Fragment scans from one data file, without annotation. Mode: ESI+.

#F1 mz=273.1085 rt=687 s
**Big peaks, 30-100%** 258.9010 230.9052 202.9115
**Mid-size peaks, 5-30%** 271.0988 240.8924 218.8693 216.8904 202.8720 184.9008 155.1444

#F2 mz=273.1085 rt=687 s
**Big peaks, 30-100%** 258.9007 202.9117
**Mid-size peaks, 5-30%** 240.8904 230.9055 218.8687 202.8723 184.9001 155.1416 84.9601 81.0700

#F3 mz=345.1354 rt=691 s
**Big peaks, 30-100%** 345.1393 201.0464
**Mid-size peaks, 5-30%** 330.8685 166.0774

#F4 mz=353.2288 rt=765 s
**Big peaks, 30-100%** 353.2290
**Small peaks, 0-5%** 88.3008

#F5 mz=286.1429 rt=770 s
**Big peaks, 30-100%** 286.1410 268.2631 201.0546
**Mid-size peaks, 5-30%** 271.8796 226.2523 108.0410

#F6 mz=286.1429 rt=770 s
**Big peaks, 30-100%** 286.1386 201.0545
**Mid-size peaks, 5-30%** 269.9822 240.1821 135.0448

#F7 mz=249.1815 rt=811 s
**Big peaks, 30-100%** 249.1820
**Small peaks, 0-5%** 168.9616 161.1004 75.6386 62.2926 50.7855

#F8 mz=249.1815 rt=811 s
**Big peaks, 30-100%** 249.1817
**Small peaks, 0-5%** 62.2914

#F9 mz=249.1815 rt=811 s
**Big peaks, 30-100%** 249.1831
**Small peaks, 0-5%** 62.2917

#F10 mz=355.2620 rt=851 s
**Big peaks, 30-100%** 109.1010 97.1014 95.0854 83.0856 81.0698 73.0467 71.0855 69.0699 67.0541 57.0700

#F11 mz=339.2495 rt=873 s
**Big peaks, 30-100%** 339.2513
**Small peaks, 0-5%** 84.8067

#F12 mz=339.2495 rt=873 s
**Big peaks, 30-100%** 339.2521
**Small peaks, 0-5%** 277.2060 244.9330 243.2696 221.0575 202.8640 185.2295 163.9018 93.9518 68.0426

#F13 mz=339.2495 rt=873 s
**Big peaks, 30-100%** 339.2501
**Small peaks, 0-5%** 84.8064

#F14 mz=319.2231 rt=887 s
**Big peaks, 30-100%** 319.2238
**Small peaks, 0-5%** 305.1457 301.0750 291.1249 273.1130 95.0849 91.0545 81.0695 71.0851 57.0701

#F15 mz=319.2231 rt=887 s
**Big peaks, 30-100%** 319.2234 301.2128

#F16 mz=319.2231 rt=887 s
**Big peaks, 30-100%** 319.2238 273.1146
**Mid-size peaks, 5-30%** 291.1255 271.0984 259.1754 255.1042 253.0886 251.0716 241.1655 223.1529

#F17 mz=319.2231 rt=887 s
**Big peaks, 30-100%** 319.2234
**Small peaks, 0-5%** 301.2041

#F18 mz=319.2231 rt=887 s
**Big peaks, 30-100%** 319.2238
**Small peaks, 0-5%** 301.2002

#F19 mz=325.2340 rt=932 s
**Big peaks, 30-100%** 325.2354

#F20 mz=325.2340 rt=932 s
**Big peaks, 30-100%** 325.2339
**Small peaks, 0-5%** 298.8354 288.7946 252.1359 185.1080 143.8428 133.8222 98.0602 98.0427 66.0344

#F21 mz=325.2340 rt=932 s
**Big peaks, 30-100%** 325.2350
**Small peaks, 0-5%** 314.2449 307.1971 285.6984 199.1611 198.1388 192.1509 191.9689 73.0094 54.9782

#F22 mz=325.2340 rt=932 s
**Big peaks, 30-100%** 322.3427 274.9007 233.9908 229.8391 221.9152 165.9411 146.9971 117.1363 109.9061 55.0319

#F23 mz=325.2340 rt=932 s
**Big peaks, 30-100%** 325.2367
**Mid-size peaks, 5-30%** 295.9635 290.8850 248.8145 229.9220 228.7614 182.8935 137.9690 109.1502 66.0320

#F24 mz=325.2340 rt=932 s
**Big peaks, 30-100%** 325.2369
**Mid-size peaks, 5-30%** 300.9375 207.7496 207.7114 163.7487 105.7218 79.2402 68.1736 63.6526 63.1010

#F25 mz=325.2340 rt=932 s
**Big peaks, 30-100%** 325.2341
**Small peaks, 0-5%** 295.8482 279.1632 235.1296 230.0116 136.1555 134.9365 108.9921 88.1196 62.0859

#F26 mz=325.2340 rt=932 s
**Big peaks, 30-100%** 325.2344
**Small peaks, 0-5%** 263.8234 261.0546 247.1574 218.0047 207.9242 178.2185 173.9643 138.8167 135.9951

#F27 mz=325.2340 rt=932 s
**Big peaks, 30-100%** 325.2347
**Mid-size peaks, 5-30%** 300.8106 118.8394 91.1166 76.0378 67.9536

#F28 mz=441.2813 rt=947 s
**Big peaks, 30-100%** 441.2831
**Small peaks, 0-5%** 110.3123

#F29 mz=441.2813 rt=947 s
**Big peaks, 30-100%** 441.2784
**Mid-size peaks, 5-30%** 398.8237 397.8288 396.8300
**Small peaks, 0-5%** 412.8413 399.8201 385.7918 384.7957 382.8160 354.7837

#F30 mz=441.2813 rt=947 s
**Big peaks, 30-100%** 441.2827
**Small peaks, 0-5%** 110.3120

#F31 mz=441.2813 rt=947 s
**Big peaks, 30-100%** 441.2760
**Small peaks, 0-5%** 423.2693 176.9923 81.0698

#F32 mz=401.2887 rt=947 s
**Big peaks, 30-100%** 100.3085

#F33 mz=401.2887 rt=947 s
**Big peaks, 30-100%** 100.3093

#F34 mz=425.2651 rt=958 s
**Big peaks, 30-100%** 425.2645
**Small peaks, 0-5%** 106.3080

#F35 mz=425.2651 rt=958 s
**Big peaks, 30-100%** 398.8004 397.8021 383.8117 382.8147 380.7839 379.7910
**Mid-size peaks, 5-30%** 425.2681 412.8248 396.8273 365.8041

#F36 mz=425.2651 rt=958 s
**Big peaks, 30-100%** 389.3368 301.0628 207.8147

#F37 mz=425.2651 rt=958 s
**Big peaks, 30-100%** 425.2677
**Mid-size peaks, 5-30%** 398.8010 397.8033 383.8167 382.8156
**Small peaks, 0-5%** 410.8473 381.8342 380.8270 379.7917 365.8105

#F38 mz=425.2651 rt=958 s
**Big peaks, 30-100%** 425.2649
**Mid-size peaks, 5-30%** 398.8024 397.8026 382.8166 380.7946 379.7976
**Small peaks, 0-5%** 384.7939 383.8075 274.9807 246.7686

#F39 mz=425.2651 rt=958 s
**Big peaks, 30-100%** 398.8026 397.8040 383.8125 382.8151
**Mid-size peaks, 5-30%** 412.8295 410.8407 396.8302 384.7933 368.8027 354.7841

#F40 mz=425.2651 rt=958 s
**Big peaks, 30-100%** 353.2480 161.8952 151.0503 135.8849 90.0664

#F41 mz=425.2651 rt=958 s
**Big peaks, 30-100%** 313.8301 187.0701 155.9353 153.8532 151.0493 123.0543 81.0693

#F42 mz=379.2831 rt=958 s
**Big peaks, 30-100%** 287.2366 269.2262 203.1796
**Mid-size peaks, 5-30%** 189.1632 175.1469 133.1003 119.0853 105.0692 93.0690 81.0692

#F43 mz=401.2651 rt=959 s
**Big peaks, 30-100%** 401.2672

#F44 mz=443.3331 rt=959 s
**Big peaks, 30-100%** 443.3362
**Small peaks, 0-5%** 261.1304 110.8450

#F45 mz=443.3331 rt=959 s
**Big peaks, 30-100%** 146.9823
**Mid-size peaks, 5-30%** 399.2242 261.1314 169.0614 110.8449

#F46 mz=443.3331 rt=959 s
**Big peaks, 30-100%** 261.1300 146.9820 110.8451

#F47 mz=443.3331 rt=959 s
**Big peaks, 30-100%** 146.9823
**Mid-size peaks, 5-30%** 399.2290 261.1304 169.0617 110.8444

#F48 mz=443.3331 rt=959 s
**Big peaks, 30-100%** 443.3364
**Small peaks, 0-5%** 399.2259 261.1320 146.9822 110.8446

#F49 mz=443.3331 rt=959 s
**Big peaks, 30-100%** 443.3331
**Small peaks, 0-5%** 110.8246

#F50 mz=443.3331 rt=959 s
**Big peaks, 30-100%** 261.1299 146.9817 110.8442

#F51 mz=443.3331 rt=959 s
**Big peaks, 30-100%** 443.3368
**Mid-size peaks, 5-30%** 146.9817
**Small peaks, 0-5%** 399.2244 261.1295 169.0609 110.8443

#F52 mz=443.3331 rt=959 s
**Big peaks, 30-100%** 261.1313 176.9922 146.9817 110.8444

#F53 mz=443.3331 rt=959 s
**Big peaks, 30-100%** 146.9815
**Mid-size peaks, 5-30%** 399.2243 341.1922 261.1271 110.8436

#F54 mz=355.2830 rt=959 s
**Big peaks, 30-100%** 355.2820
**Small peaks, 0-5%** 73.0469

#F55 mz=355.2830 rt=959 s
**Big peaks, 30-100%** 355.2811
**Small peaks, 0-5%** 88.8137

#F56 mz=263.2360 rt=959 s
**Big peaks, 30-100%** 245.2275 123.1169 109.1016 95.0859 81.0703 67.0545
**Mid-size peaks, 5-30%** 147.1169 133.1015 121.1015 93.0706

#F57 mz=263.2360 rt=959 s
**Big peaks, 30-100%** 245.2268 123.1169 109.1015 95.0855 81.0698 67.0542
**Mid-size peaks, 5-30%** 135.1172 133.1011 121.1017 93.0694

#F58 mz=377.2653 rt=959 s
**Big peaks, 30-100%** 377.2665
**Small peaks, 0-5%** 368.4213 355.2690 322.6512 304.1037 297.0659 212.0135 204.9435 184.0750 73.0786

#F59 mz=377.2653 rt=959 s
**Big peaks, 30-100%** 377.2649

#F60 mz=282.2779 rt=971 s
**Big peaks, 30-100%** 282.2806
**Mid-size peaks, 5-30%** 247.2397 208.1455 184.0727 104.1064 97.1010 86.0964 83.0855 69.0700 57.0702

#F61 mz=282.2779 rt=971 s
**Big peaks, 30-100%** 282.2781
**Mid-size peaks, 5-30%** 265.2512 207.9413 184.0710 104.1067 97.1009 95.0856 83.0847 69.0700 57.0699

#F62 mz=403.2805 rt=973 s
**Big peaks, 30-100%** 329.1773 311.1658 164.9843 146.9737
**Mid-size peaks, 5-30%** 385.3089 309.1512 307.1330 116.9632

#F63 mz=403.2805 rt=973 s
**Big peaks, 30-100%** 403.2831
**Small peaks, 0-5%** 100.8128

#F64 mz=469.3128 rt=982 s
**Big peaks, 30-100%** 469.3130
**Small peaks, 0-5%** 117.3195 52.1434

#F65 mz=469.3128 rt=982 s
**Big peaks, 30-100%** 424.8396 395.8258 394.8339 246.1577
**Mid-size peaks, 5-30%** 423.8412 396.8037 381.8119 380.8174 302.2205 245.1497

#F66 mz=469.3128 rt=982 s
**Big peaks, 30-100%** 469.3142
**Mid-size peaks, 5-30%** 395.8321 394.8361
**Small peaks, 0-5%** 437.8771 436.8804 424.8382 423.8372 396.8055 381.8086 380.8152

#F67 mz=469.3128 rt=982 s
**Big peaks, 30-100%** 469.3152
**Small peaks, 0-5%** 117.3195 52.1437

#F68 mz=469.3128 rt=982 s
**Big peaks, 30-100%** 246.1584
**Mid-size peaks, 5-30%** 245.1510
**Small peaks, 0-5%** 415.3598

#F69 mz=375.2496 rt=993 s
**Big peaks, 30-100%** 375.2492 329.1768 311.1661
**Mid-size peaks, 5-30%** 347.1866 343.1913 309.1506 307.1347 303.2280 113.0207
**Small peaks, 0-5%** 327.1629

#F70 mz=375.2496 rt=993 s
**Big peaks, 30-100%** 375.2494 329.1766 311.1660
**Mid-size peaks, 5-30%** 309.1499 307.1353 303.2293
**Small peaks, 0-5%** 113.0202

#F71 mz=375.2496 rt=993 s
**Big peaks, 30-100%** 329.1782
**Mid-size peaks, 5-30%** 347.1890 343.2014 327.1610 311.1674 309.1513 307.1361

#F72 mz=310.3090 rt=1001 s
**Big peaks, 30-100%** 310.3128
**Mid-size peaks, 5-30%** 275.2732 225.0427 97.1013 95.0850 83.0856 81.0700 72.0441 69.0700 57.0701

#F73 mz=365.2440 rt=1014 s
**Big peaks, 30-100%** 365.2432
**Small peaks, 0-5%** 363.2734

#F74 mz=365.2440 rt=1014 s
**Big peaks, 30-100%** 365.2417
**Mid-size peaks, 5-30%** 287.4397 165.7589 155.4332 55.5622

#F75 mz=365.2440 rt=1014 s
**Big peaks, 30-100%** 365.2442
**Small peaks, 0-5%** 91.3058

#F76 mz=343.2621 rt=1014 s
**Big peaks, 30-100%** 311.2322 269.2225 133.0996 119.0855 107.0845 88.8622 57.9779

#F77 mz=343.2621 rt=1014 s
**Big peaks, 30-100%** 311.2361 293.2225 131.0864 127.1592 121.1014 65.0604

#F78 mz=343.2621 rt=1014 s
**Big peaks, 30-100%** 343.2578
**Mid-size peaks, 5-30%** 131.0863
**Small peaks, 0-5%** 311.2416 173.1329 133.1016 121.1011 119.0860 95.0862 81.0700 67.0540

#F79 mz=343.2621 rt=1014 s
**Big peaks, 30-100%** 303.0521 289.6976 284.2721 192.8171 189.1558 131.0855

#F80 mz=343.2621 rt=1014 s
**Big peaks, 30-100%** 343.2575
**Mid-size peaks, 5-30%** 311.2366 145.1010 133.1012 131.0856 121.1013 119.0854 95.0855 93.0699 81.0700

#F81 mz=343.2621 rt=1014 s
**Big peaks, 30-100%** 311.2368 159.1170 133.1035 107.0840 81.0689

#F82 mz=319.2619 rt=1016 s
**Big peaks, 30-100%** 319.2601
**Mid-size peaks, 5-30%** 269.2286 266.8093 183.8495 135.1166 121.1004 107.0858 93.0693 81.0697 67.0549

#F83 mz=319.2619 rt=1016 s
**Big peaks, 30-100%** 319.2612
**Mid-size peaks, 5-30%** 287.2303 269.2253 135.1179 121.1009 93.0702 81.0696

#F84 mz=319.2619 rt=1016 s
**Big peaks, 30-100%** 319.2592 121.1015
**Mid-size peaks, 5-30%** 287.2419 133.1022 119.0863 99.8869 95.0859 81.0699 67.0539

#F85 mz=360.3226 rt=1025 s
**Big peaks, 30-100%** 360.3209
**Mid-size peaks, 5-30%** 321.2001 300.0758 299.3562 296.8737 259.1617 164.9732 137.0468 65.0905 56.9020

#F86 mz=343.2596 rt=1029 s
**Big peaks, 30-100%** 343.2607
**Small peaks, 0-5%** 256.2412 151.9158

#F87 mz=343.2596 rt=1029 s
**Big peaks, 30-100%** 343.2602
**Small peaks, 0-5%** 317.3238 251.8259 233.8775 188.9718 158.1197 127.9110 108.0036 91.0989 69.8974

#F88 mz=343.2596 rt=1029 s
**Big peaks, 30-100%** 343.2635
**Small peaks, 0-5%** 261.9200 242.9722 194.0163 172.0742 171.9736 117.9229 104.0410 82.9208 66.9845

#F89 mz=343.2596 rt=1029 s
**Big peaks, 30-100%** 343.2605
**Small peaks, 0-5%** 124.9060 121.8668 85.8103 77.5195

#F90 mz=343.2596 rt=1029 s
**Big peaks, 30-100%** 99.4028 93.0860 85.8092

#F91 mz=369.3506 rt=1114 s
**Big peaks, 30-100%** 369.3559 337.1797 147.1171 95.0853
**Mid-size peaks, 5-30%** 301.0358 175.1477 161.1320 135.1163 109.1008 81.0694
